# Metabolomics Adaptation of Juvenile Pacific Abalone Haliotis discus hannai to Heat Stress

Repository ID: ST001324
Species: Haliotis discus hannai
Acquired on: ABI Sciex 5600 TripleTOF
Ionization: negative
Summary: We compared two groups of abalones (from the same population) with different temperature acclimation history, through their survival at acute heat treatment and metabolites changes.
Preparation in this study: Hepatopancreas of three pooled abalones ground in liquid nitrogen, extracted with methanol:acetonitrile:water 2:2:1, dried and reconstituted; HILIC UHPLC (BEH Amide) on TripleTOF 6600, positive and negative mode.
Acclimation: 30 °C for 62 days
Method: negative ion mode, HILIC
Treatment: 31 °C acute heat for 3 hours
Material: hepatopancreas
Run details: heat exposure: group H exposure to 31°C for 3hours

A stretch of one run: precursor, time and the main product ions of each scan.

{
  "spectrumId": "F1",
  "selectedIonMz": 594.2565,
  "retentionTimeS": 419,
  "ms2": [[96.956,5],[105.018,5],[188.063,5],[214.074,5],[232.094,100],[258.078,5],[361.115,11],[521.203,11],[550.220,11],[565.231,16]]
}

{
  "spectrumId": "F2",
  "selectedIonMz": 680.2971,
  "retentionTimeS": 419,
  "ms2": [[73.027,36],[189.059,12],[232.088,12],[244.080,12],[246.062,12],[290.094,100],[333.049,24],[407.174,24],[636.265,36],[680.293,24]]
}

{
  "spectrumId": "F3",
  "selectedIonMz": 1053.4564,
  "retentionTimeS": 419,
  "ms2": [[213.092,43],[244.073,43],[283.086,50],[291.036,43],[303.073,43],[316.118,43],[333.065,100],[460.193,50],[610.207,100],[1050.049,50]]
}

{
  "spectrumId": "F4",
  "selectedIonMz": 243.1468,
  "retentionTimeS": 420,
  "ms2": [[59.012,25],[62.984,21],[67.019,21],[68.051,21],[78.963,25],[83.051,50],[107.062,21],[116.073,100],[116.956,25],[224.857,25]]
}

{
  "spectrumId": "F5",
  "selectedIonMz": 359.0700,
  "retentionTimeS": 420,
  "ms2": [[59.016,50],[74.023,100],[80.966,43],[83.054,43],[85.031,50],[96.960,100],[116.038,50],[170.087,50],[225.079,50],[356.220,50]]
}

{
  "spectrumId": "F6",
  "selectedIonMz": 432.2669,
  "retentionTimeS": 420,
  "ms2": [[45.993,4],[61.989,100],[124.003,4],[128.035,4],[173.004,4],[186.064,4],[207.122,4],[220.018,4],[285.128,4],[370.243,9]]
}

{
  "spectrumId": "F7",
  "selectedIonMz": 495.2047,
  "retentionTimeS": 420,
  "ms2": [[61.991,33],[119.036,33],[122.975,67],[126.056,33],[128.036,33],[150.052,33],[190.073,67],[260.078,100],[320.111,67],[405.158,67]]
}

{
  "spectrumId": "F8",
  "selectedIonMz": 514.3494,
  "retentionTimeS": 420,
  "ms2": [[45.993,1],[61.989,100],[356.228,1],[452.325,3]]
}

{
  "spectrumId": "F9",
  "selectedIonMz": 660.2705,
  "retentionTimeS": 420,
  "ms2": [[61.988,100],[207.025,25],[208.007,25],[452.313,25],[477.150,25],[539.974,25],[580.216,25],[589.187,25],[597.389,50],[601.149,100]]
}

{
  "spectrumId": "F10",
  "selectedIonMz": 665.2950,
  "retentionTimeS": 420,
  "ms2": [[87.007,50],[179.058,75],[187.064,50],[303.129,100],[315.117,50],[333.124,50],[343.119,50],[349.137,50],[501.221,75],[603.252,50]]
}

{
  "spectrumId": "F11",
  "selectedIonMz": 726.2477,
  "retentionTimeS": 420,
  "ms2": [[61.991,48],[238.034,100],[303.124,32],[505.155,16],[550.157,16],[568.215,32],[603.218,16],[605.951,16],[610.075,16],[648.016,32]]
}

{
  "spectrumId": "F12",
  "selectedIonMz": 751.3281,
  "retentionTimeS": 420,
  "ms2": [[299.149,11],[311.168,11],[333.052,11],[343.100,11],[361.139,23],[377.152,23],[579.164,11],[646.179,23],[669.294,23],[726.208,100]]
}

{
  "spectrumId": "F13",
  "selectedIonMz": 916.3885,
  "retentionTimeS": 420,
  "ms2": [[333.052,50],[458.055,100],[562.114,25],[565.231,25],[585.676,25],[707.302,25],[729.275,50],[751.302,50],[774.083,25],[856.162,25]]
}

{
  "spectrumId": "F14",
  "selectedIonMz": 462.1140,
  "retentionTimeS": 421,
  "ms2": [[72.996,24],[113.026,24],[124.011,100],[157.018,16],[166.017,24],[192.048,16],[208.027,16],[259.046,16],[282.025,16],[337.081,16]]
}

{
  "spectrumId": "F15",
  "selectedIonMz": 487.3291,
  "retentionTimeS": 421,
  "ms2": [[78.958,86],[96.973,100],[154.046,100],[170.997,100],[229.017,100],[282.033,100],[329.150,100],[424.998,100],[428.007,100],[469.203,100]]
}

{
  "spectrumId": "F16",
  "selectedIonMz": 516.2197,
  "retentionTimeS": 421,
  "ms2": [[61.991,28],[124.042,21],[128.035,100],[185.059,28],[199.074,28],[258.110,28],[298.100,50],[369.133,28],[385.133,35],[498.181,64]]
}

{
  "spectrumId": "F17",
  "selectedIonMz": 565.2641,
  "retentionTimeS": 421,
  "ms2": [[112.953,23],[175.071,23],[185.061,23],[224.068,23],[272.075,23],[313.117,23],[351.046,23],[477.184,81],[516.188,46],[521.213,100]]
}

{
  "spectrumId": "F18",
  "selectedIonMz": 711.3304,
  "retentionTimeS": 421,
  "ms2": [[204.090,10],[323.027,17],[341.112,7],[351.057,10],[374.153,7],[377.160,63],[486.206,10],[592.235,58],[667.304,43],[693.283,100]]
}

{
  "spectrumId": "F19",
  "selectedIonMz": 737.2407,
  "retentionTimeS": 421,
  "ms2": [[165.990,31],[175.027,16],[204.092,16],[303.149,16],[515.125,100],[565.225,31],[592.235,31],[693.302,31],[711.106,62],[711.293,62]]
}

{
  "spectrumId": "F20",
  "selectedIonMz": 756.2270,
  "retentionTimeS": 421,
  "ms2": [[175.014,33],[241.141,33],[262.097,67],[306.132,100],[449.172,67],[467.196,33],[515.103,67],[597.393,33],[693.213,33],[737.198,100]]
}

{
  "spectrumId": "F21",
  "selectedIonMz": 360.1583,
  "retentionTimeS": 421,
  "ms2": [[72.993,100],[78.963,86],[112.045,100],[115.011,100],[128.043,100],[166.093,100],[179.000,100],[208.123,100],[226.126,100],[244.140,100]]
}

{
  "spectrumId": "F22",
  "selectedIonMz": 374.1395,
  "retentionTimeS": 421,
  "ms2": [[87.056,33],[96.012,33],[114.025,33],[128.040,100],[129.064,67],[136.989,33],[146.058,33],[170.012,33],[226.035,67],[312.126,33]]
}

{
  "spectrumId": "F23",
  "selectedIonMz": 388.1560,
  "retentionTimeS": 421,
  "ms2": [[59.012,10],[102.064,10],[110.031,10],[112.039,10],[128.033,100],[146.044,29],[181.061,29],[213.084,19],[239.068,29],[370.130,19]]
}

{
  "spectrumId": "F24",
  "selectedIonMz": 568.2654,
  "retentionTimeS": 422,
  "ms2": [[61.988,6],[124.006,100],[166.019,12],[190.071,12],[194.079,9],[208.029,31],[259.043,14],[282.028,24],[449.172,14],[550.224,9]]
}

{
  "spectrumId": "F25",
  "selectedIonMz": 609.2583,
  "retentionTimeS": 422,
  "ms2": [[87.009,41],[103.046,9],[104.039,6],[201.055,22],[219.064,100],[244.085,9],[245.078,9],[407.163,18],[565.241,9],[591.209,9]]
}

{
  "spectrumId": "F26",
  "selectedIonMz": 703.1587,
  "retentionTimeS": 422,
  "ms2": [[87.011,3],[131.037,2],[157.015,2],[175.025,34],[193.035,10],[219.058,3],[351.060,100],[352.061,3],[539.129,2],[667.054,3]]
}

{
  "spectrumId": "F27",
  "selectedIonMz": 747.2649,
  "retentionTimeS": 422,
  "ms2": [[373.031,16],[395.056,16],[462.164,16],[623.228,16],[661.220,16],[667.268,16],[687.055,16],[703.124,32],[720.256,100],[729.245,32]]
}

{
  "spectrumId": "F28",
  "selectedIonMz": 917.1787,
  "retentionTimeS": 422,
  "ms2": [[259.039,2],[282.028,6],[333.050,6],[351.060,4],[372.039,2],[456.652,2],[458.059,100],[741.061,4],[747.221,17],[899.103,4]]
}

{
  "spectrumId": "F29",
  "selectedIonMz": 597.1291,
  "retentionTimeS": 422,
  "ms2": [[96.962,6],[157.022,3],[175.030,6],[190.094,3],[351.056,13],[355.086,6],[417.039,100],[499.153,6],[517.129,6],[595.257,6]]
}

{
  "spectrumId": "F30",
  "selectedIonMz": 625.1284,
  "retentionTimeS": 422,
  "ms2": [[78.962,20],[96.973,40],[158.924,40],[195.010,40],[303.038,60],[321.041,80],[401.007,60],[417.044,60],[499.049,80],[597.093,100]]
}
